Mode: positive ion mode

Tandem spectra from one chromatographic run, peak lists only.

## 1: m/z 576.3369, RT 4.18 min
data <- data.frame(mz = c(80.0539, 89.0586, 133.0879, 135.1141, 171.1077, 192.1398, 221.1486, 291.1591, 335.1515, 393.2088),
  intensity = c(0.38, 1.00, 0.28, 0.26, 0.27, 0.40, 0.27, 0.29, 0.37, 0.34))

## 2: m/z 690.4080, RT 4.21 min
data <- data.frame(mz = c(75.0467, 133.0862, 191.1313, 297.1779, 497.2470, 680.4335, 687.3850, 687.9427, 688.4204, 690.4075),
  intensity = c(0.11, 0.25, 0.15, 0.16, 0.11, 0.11, 0.21, 0.19, 0.17, 1.00))

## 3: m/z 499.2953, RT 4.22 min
data <- data.frame(mz = c(211.1107, 220.1216, 229.1209, 306.6771, 307.1821, 315.6831, 316.1833, 316.6813, 402.2419, 402.7430),
  intensity = c(0.37, 0.31, 1.00, 0.43, 0.33, 0.81, 0.26, 0.25, 0.53, 0.32))

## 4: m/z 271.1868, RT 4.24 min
data <- data.frame(mz = c(81.0684, 85.1049, 135.0379, 147.0844, 192.1389, 235.2049, 240.1071, 240.2197, 254.1186, 271.1867),
  intensity = c(0.08, 0.08, 0.06, 0.08, 0.06, 0.11, 0.06, 0.07, 0.06, 1.00))

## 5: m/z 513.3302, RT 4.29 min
data <- data.frame(mz = c(192.1364, 240.2310, 241.2359, 242.2410, 274.1058, 321.1624, 338.1307, 447.2549, 511.2493, 513.3315),
  intensity = c(0.07, 1.00, 0.12, 0.04, 0.11, 0.04, 0.05, 0.04, 0.15, 0.90))

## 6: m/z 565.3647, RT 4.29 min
data <- data.frame(mz = c(89.0573, 133.0877, 188.1046, 192.1351, 328.1952, 375.2282, 562.3173, 563.2821, 563.3071, 563.3359),
  intensity = c(0.58, 0.67, 0.61, 1.00, 0.50, 0.67, 0.73, 0.80, 0.97, 0.74))

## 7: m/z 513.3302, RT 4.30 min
data <- data.frame(mz = c(173.1303, 177.1060, 240.2315, 241.2352, 274.1034, 320.1886, 359.3307, 511.2516, 511.2895, 513.3303),
  intensity = c(0.02, 0.02, 0.90, 0.10, 0.09, 0.02, 0.04, 0.03, 0.03, 1.00))

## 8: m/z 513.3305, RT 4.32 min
data <- data.frame(mz = c(133.0817, 183.1797, 240.2323, 241.2370, 274.1039, 511.2487, 513.3294),
  intensity = c(0.02, 0.02, 0.83, 0.19, 0.08, 0.02, 1.00))

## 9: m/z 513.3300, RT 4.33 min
data <- data.frame(mz = c(102.0895, 120.0998, 240.2308, 241.2332, 274.1037, 321.1996, 359.3293, 510.3217, 511.2531, 513.3286),
  intensity = c(0.05, 0.05, 1.00, 0.31, 0.10, 0.04, 0.05, 0.05, 0.06, 0.65))

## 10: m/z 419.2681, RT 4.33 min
data <- data.frame(mz = c(97.1006, 144.0984, 214.1184, 228.1336, 229.1349, 240.2337, 246.1436, 279.1519, 403.2904, 417.2503),
  intensity = c(0.09, 0.09, 0.56, 1.00, 0.09, 0.12, 0.09, 0.08, 0.08, 0.19))

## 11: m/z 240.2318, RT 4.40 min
data <- data.frame(mz = c(95.0841, 121.0999, 124.0843, 125.0930, 183.1728, 197.0955, 203.1313, 228.0949, 229.1011, 240.2321),
  intensity = c(0.08, 0.06, 0.07, 0.06, 0.11, 0.06, 0.07, 0.09, 0.13, 1.00))

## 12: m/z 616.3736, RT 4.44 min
data <- data.frame(mz = c(177.1122, 245.9352, 247.9318, 269.9368, 311.9484, 413.9747, 475.9941, 477.9967, 540.0056, 616.3765),
  intensity = c(0.55, 1.00, 0.60, 0.63, 0.53, 0.75, 0.60, 0.73, 0.94, 0.67))

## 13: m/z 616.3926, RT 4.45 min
data <- data.frame(mz = c(133.0838, 177.1086, 227.9309, 245.9377, 331.9637, 475.9846, 477.9880, 540.0109, 558.0085, 613.3444),
  intensity = c(0.33, 0.36, 0.43, 0.67, 0.37, 0.40, 0.59, 1.00, 0.37, 0.35))

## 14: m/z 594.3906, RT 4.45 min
data <- data.frame(mz = c(80.0548, 89.0589, 102.0666, 133.0839, 190.1210, 214.1192, 215.1226, 221.1399, 405.2506, 591.3350),
  intensity = c(0.06, 0.13, 0.06, 0.14, 0.09, 1.00, 0.11, 0.07, 0.19, 0.07))

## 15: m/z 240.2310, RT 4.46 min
data <- data.frame(mz = c(84.0805, 119.0472, 163.1453, 166.1720, 177.1603, 184.1803, 229.1210, 230.1270, 238.1241, 240.2333),
  intensity = c(0.14, 0.07, 0.07, 0.08, 0.08, 0.08, 0.13, 0.08, 0.09, 1.00))

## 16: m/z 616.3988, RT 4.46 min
data <- data.frame(mz = c(89.0600, 177.1118, 243.9395, 245.9348, 269.9355, 331.9567, 413.9751, 475.9920, 477.9878, 540.0016),
  intensity = c(0.79, 0.65, 0.61, 0.68, 0.61, 0.87, 0.63, 0.81, 0.62, 1.00))

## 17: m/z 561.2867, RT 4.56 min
data <- data.frame(mz = c(89.0629, 133.0865, 146.0935, 155.0987, 177.1066, 195.1269, 213.0972, 373.1926, 525.2752, 559.3044),
  intensity = c(0.77, 1.00, 0.90, 0.90, 0.78, 0.83, 0.71, 0.68, 0.99, 0.91))

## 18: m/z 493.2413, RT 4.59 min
data <- data.frame(mz = c(89.0607, 177.1064, 195.0905, 235.1331, 305.1725, 305.2167, 437.3365, 491.2861, 491.3429, 493.2429),
  intensity = c(0.11, 0.07, 0.09, 0.07, 0.10, 0.08, 0.09, 0.18, 0.08, 1.00))

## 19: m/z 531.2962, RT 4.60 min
data <- data.frame(mz = c(80.0562, 89.0546, 115.0757, 177.1124, 240.2321, 241.2352, 337.1813, 529.3107, 529.3507, 531.2977),
  intensity = c(0.14, 0.13, 0.14, 0.22, 1.00, 0.35, 0.15, 0.13, 0.27, 0.65))

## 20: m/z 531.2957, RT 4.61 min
data <- data.frame(mz = c(115.0698, 133.0838, 168.1077, 175.1188, 195.0987, 240.2330, 337.1049, 337.1991, 529.3475, 531.2935),
  intensity = c(0.12, 0.38, 0.13, 0.11, 0.11, 1.00, 0.18, 0.18, 0.41, 0.64))

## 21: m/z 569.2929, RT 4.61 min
data <- data.frame(mz = c(89.0583, 124.0824, 133.0881, 146.0945, 177.1112, 261.1450, 379.2042, 566.3062, 567.3212, 569.2924),
  intensity = c(0.29, 0.14, 0.15, 0.11, 0.18, 0.09, 0.12, 0.11, 0.20, 1.00))

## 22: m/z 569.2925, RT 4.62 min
data <- data.frame(mz = c(80.0548, 89.0574, 109.0745, 124.0769, 133.0868, 177.1091, 221.1386, 567.2817, 567.3129, 569.2939),
  intensity = c(0.07, 0.10, 0.08, 0.06, 0.16, 0.10, 0.10, 0.09, 0.08, 1.00))

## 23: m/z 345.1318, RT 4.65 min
data <- data.frame(mz = c(125.0993, 153.0609, 156.1384, 167.0689, 240.2297, 241.2349, 323.6578, 327.1928, 343.2097, 345.1308),
  intensity = c(0.10, 0.07, 0.10, 0.12, 1.00, 0.10, 0.07, 0.07, 0.07, 0.13))

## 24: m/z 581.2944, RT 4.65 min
data <- data.frame(mz = c(89.0581, 102.0668, 120.0777, 146.0940, 155.0992, 177.1138, 564.2538, 578.3543, 579.3494, 581.2949),
  intensity = c(0.45, 0.36, 0.16, 0.29, 0.24, 0.20, 0.16, 0.22, 0.77, 1.00))

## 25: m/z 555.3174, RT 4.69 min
data <- data.frame(mz = c(89.0597, 90.0629, 133.0849, 146.0942, 155.1025, 175.1221, 177.1100, 245.1330, 553.3200, 555.3156),
  intensity = c(0.20, 0.08, 0.19, 0.10, 0.13, 0.15, 0.15, 0.09, 0.17, 1.00))

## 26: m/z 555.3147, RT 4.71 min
data <- data.frame(mz = c(101.0581, 102.0654, 133.1048, 147.0974, 173.1127, 221.1376, 227.1278, 297.1800, 553.3271, 555.3155),
  intensity = c(0.14, 0.09, 0.11, 0.14, 0.10, 0.14, 0.10, 0.12, 0.11, 1.00))

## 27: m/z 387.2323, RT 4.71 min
data <- data.frame(mz = c(111.0793, 192.1389, 193.1399, 213.0777, 301.0691, 329.1865, 335.2896, 351.2209, 372.9016, 387.2358),
  intensity = c(0.08, 0.12, 0.14, 0.06, 0.06, 0.07, 0.07, 0.06, 0.06, 1.00))

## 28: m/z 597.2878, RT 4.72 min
data <- data.frame(mz = c(102.0671, 124.0802, 133.0848, 151.0844, 214.1185, 215.1277, 409.1834, 423.2019, 437.2047, 597.2908),
  intensity = c(0.08, 0.13, 0.12, 0.08, 0.77, 0.12, 0.07, 0.11, 0.09, 1.00))

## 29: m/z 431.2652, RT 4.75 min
data <- data.frame(mz = c(119.0532, 150.0642, 214.1196, 215.1245, 223.1570, 240.1341, 241.1059, 241.1389, 258.1381, 431.2597),
  intensity = c(0.09, 0.07, 0.84, 0.09, 0.06, 1.00, 0.07, 0.17, 0.07, 0.60))

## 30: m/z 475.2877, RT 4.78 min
data <- data.frame(mz = c(97.0254, 116.0811, 162.1055, 222.1330, 309.1493, 374.2039, 387.7235, 473.2531, 473.2922, 475.2871),
  intensity = c(0.08, 0.08, 0.07, 0.08, 0.07, 0.08, 0.08, 0.09, 0.12, 1.00))

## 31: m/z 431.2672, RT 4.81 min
data <- data.frame(mz = c(133.0642, 192.1321, 214.1186, 215.1144, 239.1190, 240.1335, 241.1323, 243.1336, 287.1280, 429.2662),
  intensity = c(0.15, 0.08, 0.85, 0.07, 0.08, 1.00, 0.11, 0.07, 0.07, 0.20))

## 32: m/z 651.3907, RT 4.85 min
data <- data.frame(mz = c(117.0926, 133.0852, 197.1290, 205.1426, 648.0458, 648.3796, 648.4307, 648.7225, 649.3584, 651.3939),
  intensity = c(0.06, 0.06, 0.11, 0.07, 0.06, 0.13, 0.07, 0.09, 0.06, 1.00))

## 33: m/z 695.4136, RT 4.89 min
data <- data.frame(mz = c(147.0986, 177.1112, 210.1140, 309.1896, 692.0894, 692.4064, 692.7478, 693.3184, 693.4036, 695.4160),
  intensity = c(0.16, 0.23, 0.21, 0.15, 0.17, 0.32, 0.23, 0.15, 0.18, 1.00))

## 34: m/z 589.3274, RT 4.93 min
data <- data.frame(mz = c(89.0587, 133.0869, 143.1055, 213.1116, 227.1289, 383.2062, 401.2170, 415.2410, 553.2941, 571.3029),
  intensity = c(0.32, 0.28, 0.42, 0.26, 1.00, 0.35, 0.51, 0.44, 0.26, 0.37))

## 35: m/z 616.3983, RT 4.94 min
data <- data.frame(mz = c(89.0599, 177.1103, 227.9239, 269.9386, 289.9423, 290.9240, 331.9488, 349.9604, 475.9943, 540.0067),
  intensity = c(0.63, 0.64, 0.63, 0.71, 1.00, 0.81, 0.62, 0.64, 0.67, 0.95))

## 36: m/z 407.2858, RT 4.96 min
data <- data.frame(mz = c(214.1202, 215.1217, 216.1261, 232.1306, 285.1202, 405.2632, 407.2874),
  intensity = c(1.00, 0.10, 0.03, 0.02, 0.02, 0.03, 0.23))

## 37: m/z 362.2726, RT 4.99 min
data <- data.frame(mz = c(83.0516, 88.0761, 102.0886, 183.1689, 184.1698, 212.2017, 240.2319, 241.2336, 301.1477, 362.2756),
  intensity = c(0.07, 0.07, 0.43, 0.07, 0.81, 0.15, 1.00, 0.10, 0.12, 0.31))

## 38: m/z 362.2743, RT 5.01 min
data <- data.frame(mz = c(102.0897, 120.1020, 127.1107, 184.1686, 185.2054, 186.1864, 203.1105, 240.2314, 241.2360, 362.2732),
  intensity = c(0.23, 0.06, 0.08, 0.89, 0.05, 0.05, 0.05, 1.00, 0.10, 0.26))

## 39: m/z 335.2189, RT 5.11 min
data <- data.frame(mz = c(125.0948, 127.0367, 194.1621, 235.0962, 248.0517, 275.1170, 287.1987, 315.8788, 333.2083, 335.2198),
  intensity = c(0.03, 0.03, 0.03, 0.04, 0.04, 0.03, 0.03, 0.03, 0.06, 1.00))

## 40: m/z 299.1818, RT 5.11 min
data <- data.frame(mz = c(82.0990, 109.0263, 173.0309, 189.1119, 253.1820, 279.2386, 281.2116, 289.1503, 297.2334, 299.1819),
  intensity = c(0.07, 0.06, 0.07, 0.07, 0.11, 0.09, 0.13, 0.06, 0.08, 1.00))

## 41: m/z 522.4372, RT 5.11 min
data <- data.frame(mz = c(89.0588, 153.0996, 199.1263, 330.2099, 335.2173, 361.1883, 519.3082, 520.2967, 520.3381, 522.4350),
  intensity = c(0.12, 0.11, 0.12, 0.09, 0.24, 0.11, 0.18, 0.10, 0.12, 1.00))

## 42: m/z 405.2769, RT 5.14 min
data <- data.frame(mz = c(214.1197, 215.1181, 216.1110, 217.0365, 232.1336, 237.0935, 367.2967, 403.2513, 405.2734),
  intensity = c(1.00, 0.06, 0.03, 0.02, 0.03, 0.02, 0.02, 0.02, 0.26))

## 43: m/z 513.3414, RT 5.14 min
data <- data.frame(mz = c(89.0569, 192.1425, 240.2314, 303.1442, 325.1828, 327.2058, 338.1896, 511.2701, 511.3480, 513.3406),
  intensity = c(0.15, 0.14, 0.11, 0.20, 0.13, 0.14, 0.11, 0.15, 0.14, 1.00))

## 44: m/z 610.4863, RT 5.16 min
data <- data.frame(mz = c(87.0409, 89.0599, 131.0722, 133.0867, 177.1107, 229.0745, 327.1949, 607.3234, 607.3955, 610.4908),
  intensity = c(0.14, 0.41, 0.12, 0.45, 0.24, 0.11, 0.15, 0.17, 0.13, 1.00))

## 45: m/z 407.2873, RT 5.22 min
data <- data.frame(mz = c(86.1058, 133.1050, 214.1198, 215.1203, 293.0402, 313.1368, 366.2889, 389.2805, 405.2575, 407.2874),
  intensity = c(0.03, 0.03, 1.00, 0.08, 0.03, 0.03, 0.03, 0.03, 0.13, 0.43))

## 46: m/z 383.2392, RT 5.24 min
data <- data.frame(mz = c(119.0490, 120.0493, 131.0801, 192.1372, 193.1394, 194.1465, 219.1669, 267.1304, 381.2499, 383.2421),
  intensity = c(0.16, 0.02, 0.05, 1.00, 0.11, 0.03, 0.03, 0.02, 0.03, 0.15))

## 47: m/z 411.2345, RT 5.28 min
data <- data.frame(mz = c(161.1192, 201.1531, 257.0336, 310.1366, 364.6502, 396.2921, 409.1751, 409.2405, 409.2699, 411.2354),
  intensity = c(0.06, 0.06, 0.07, 0.06, 0.06, 0.06, 0.06, 0.09, 0.16, 1.00))

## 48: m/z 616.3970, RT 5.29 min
data <- data.frame(mz = c(133.0860, 247.9311, 267.9379, 274.9341, 331.9545, 349.9621, 413.9787, 477.9873, 540.0003, 558.0216),
  intensity = c(0.71, 0.55, 0.60, 0.48, 0.76, 0.55, 0.60, 0.64, 1.00, 0.61))

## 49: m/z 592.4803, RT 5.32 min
data <- data.frame(mz = c(89.0600, 102.0666, 133.0862, 177.1100, 195.1106, 213.1129, 214.1218, 320.2985, 590.3398, 592.4774),
  intensity = c(0.26, 0.13, 0.21, 0.14, 0.17, 0.14, 0.29, 0.19, 0.26, 1.00))

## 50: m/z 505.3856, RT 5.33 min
data <- data.frame(mz = c(192.1386, 225.0946, 315.1896, 319.2225, 350.3169, 351.3207, 373.8314, 503.3045, 503.3555, 505.3821),
  intensity = c(0.13, 0.17, 0.08, 0.09, 1.00, 0.20, 0.08, 0.22, 0.19, 0.84))

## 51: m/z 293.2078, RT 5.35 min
data <- data.frame(mz = c(101.0733, 107.0885, 139.0715, 145.9576, 158.9643, 195.0949, 231.1761, 249.0299, 291.1910, 293.2092),
  intensity = c(0.10, 0.10, 0.08, 0.09, 0.09, 0.09, 0.08, 0.09, 0.15, 1.00))

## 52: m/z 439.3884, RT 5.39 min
data <- data.frame(mz = c(149.0130, 320.2634, 320.2951, 321.2972, 322.3018, 350.1549, 351.3171, 437.2246, 437.3828, 439.3878),
  intensity = c(0.10, 0.23, 1.00, 0.28, 0.11, 0.09, 0.09, 0.21, 0.14, 0.88))

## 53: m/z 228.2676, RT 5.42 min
data <- data.frame(mz = c(85.0671, 125.0230, 127.1047, 137.0927, 145.9316, 149.0624, 155.0671, 158.9959, 209.1512, 228.2697),
  intensity = c(0.08, 0.08, 0.06, 0.05, 0.09, 0.07, 0.06, 0.06, 0.13, 1.00))

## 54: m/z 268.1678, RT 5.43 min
data <- data.frame(mz = c(105.0685, 119.0491, 142.0195, 147.1171, 183.0606, 192.1116, 195.1050, 251.1974, 252.1922, 268.1695),
  intensity = c(0.74, 0.12, 0.04, 0.04, 0.05, 0.07, 0.05, 0.06, 0.05, 1.00))

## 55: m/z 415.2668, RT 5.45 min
data <- data.frame(mz = c(105.0754, 131.0617, 207.1035, 243.1147, 296.7388, 305.2317, 310.3016, 399.3228, 413.2860, 415.2687),
  intensity = c(0.04, 0.03, 0.05, 0.04, 0.04, 0.04, 0.05, 0.03, 0.06, 1.00))

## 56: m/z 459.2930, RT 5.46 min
data <- data.frame(mz = c(210.1136, 227.1763, 267.1548, 268.1648, 335.2232, 412.2739, 457.3026, 457.3348, 457.3699, 459.2943),
  intensity = c(0.03, 0.04, 0.04, 0.04, 0.05, 0.03, 0.11, 0.04, 0.05, 1.00))

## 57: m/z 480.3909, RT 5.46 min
data <- data.frame(mz = c(193.1416, 199.1717, 200.1000, 281.2938, 324.3486, 350.3159, 351.3199, 478.3517, 478.4059, 480.3915),
  intensity = c(0.08, 0.27, 0.06, 0.08, 0.08, 0.46, 0.13, 0.07, 0.28, 1.00))

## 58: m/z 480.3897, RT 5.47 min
data <- data.frame(mz = c(89.0613, 199.1674, 200.0981, 281.2935, 350.3164, 351.3148, 387.1559, 447.2062, 478.3979, 480.3911),
  intensity = c(0.12, 0.17, 0.15, 0.07, 0.59, 0.13, 0.06, 0.06, 0.18, 1.00))

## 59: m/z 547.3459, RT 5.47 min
data <- data.frame(mz = c(89.0611, 133.0868, 165.0273, 388.2576, 395.2741, 403.2374, 456.9667, 500.8013, 545.3478, 547.3431),
  intensity = c(0.08, 0.07, 0.07, 0.09, 0.07, 0.07, 0.09, 0.11, 0.18, 1.00))

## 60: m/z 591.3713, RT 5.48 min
data <- data.frame(mz = c(155.1024, 177.1100, 214.1192, 333.2108, 415.2582, 544.3130, 589.2882, 589.3281, 589.3666, 591.3698),
  intensity = c(0.04, 0.07, 0.04, 0.04, 0.05, 0.04, 0.04, 0.13, 0.06, 1.00))
